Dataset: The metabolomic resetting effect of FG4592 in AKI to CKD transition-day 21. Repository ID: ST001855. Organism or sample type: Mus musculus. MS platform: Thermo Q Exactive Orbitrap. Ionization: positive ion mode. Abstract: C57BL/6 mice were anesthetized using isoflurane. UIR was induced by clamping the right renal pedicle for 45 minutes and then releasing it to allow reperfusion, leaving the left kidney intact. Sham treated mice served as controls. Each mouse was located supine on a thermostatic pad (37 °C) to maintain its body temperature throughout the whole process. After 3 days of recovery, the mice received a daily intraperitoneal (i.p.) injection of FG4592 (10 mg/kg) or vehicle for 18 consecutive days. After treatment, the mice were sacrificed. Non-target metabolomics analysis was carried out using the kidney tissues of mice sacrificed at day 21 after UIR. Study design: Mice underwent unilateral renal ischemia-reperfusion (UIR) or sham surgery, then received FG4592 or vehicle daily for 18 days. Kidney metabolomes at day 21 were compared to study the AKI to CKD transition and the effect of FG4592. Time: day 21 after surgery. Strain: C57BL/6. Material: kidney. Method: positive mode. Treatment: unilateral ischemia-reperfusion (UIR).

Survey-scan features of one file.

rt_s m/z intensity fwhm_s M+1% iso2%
102 94.1 4.8e5 7 - -
102 109.0 4.0e5 25 - -
102 122.1 2.7e5 20 - -
104 88.0 2.0e6 6 - -
104 324.1 1.5e6 6 - -
104 252.1 9.7e5 6 - -
104 139.1 7.2e5 15 - -
104 193.0 5.4e5 16 - -
104 216.1 4.7e5 6 - -
104 219.1 4.7e5 13 - -
104 122.1 2.8e5 32 - -
105 229.1 4.0e6 7 - -
105 359.1 2.6e6 7 - -
105 238.0 1.6e6 6 14 -
105 185.1 1.5e6 7 - -
105 457.2 1.2e6 6 - -
105 143.0 1.1e6 11 - -
105 170.1 9.7e5 6 - -
105 198.1 9.0e5 8 - -
105 127.1 8.5e5 6 - -
105 286.1 7.7e5 6 - -
105 143.1 7.7e5 7 - -
105 229.6 6.8e5 8 - -
105 268.1 6.5e5 4 - -
105 228.1 5.2e5 9 - -
105 224.1 5.2e5 10 - -
105 198.1 4.7e5 5 - -
105 180.1 4.0e5 16 - -
105 379.2 3.0e5 10 - -
105 208.1 2.4e5 7 - -
107 127.0 3.3e6 14 - -
107 237.2 3.0e6 5 - -
107 176.2 2.9e6 8 - -
107 119.0 2.2e6 5 - -
107 260.1 1.7e6 10 - -
107 126.0 1.6e6 24 - -
107 220.1 1.2e6 4 22 -
107 130.1 1.2e6 5 - -
107 199.2 1.1e6 19 - -
107 274.1 1.0e6 5 21 -
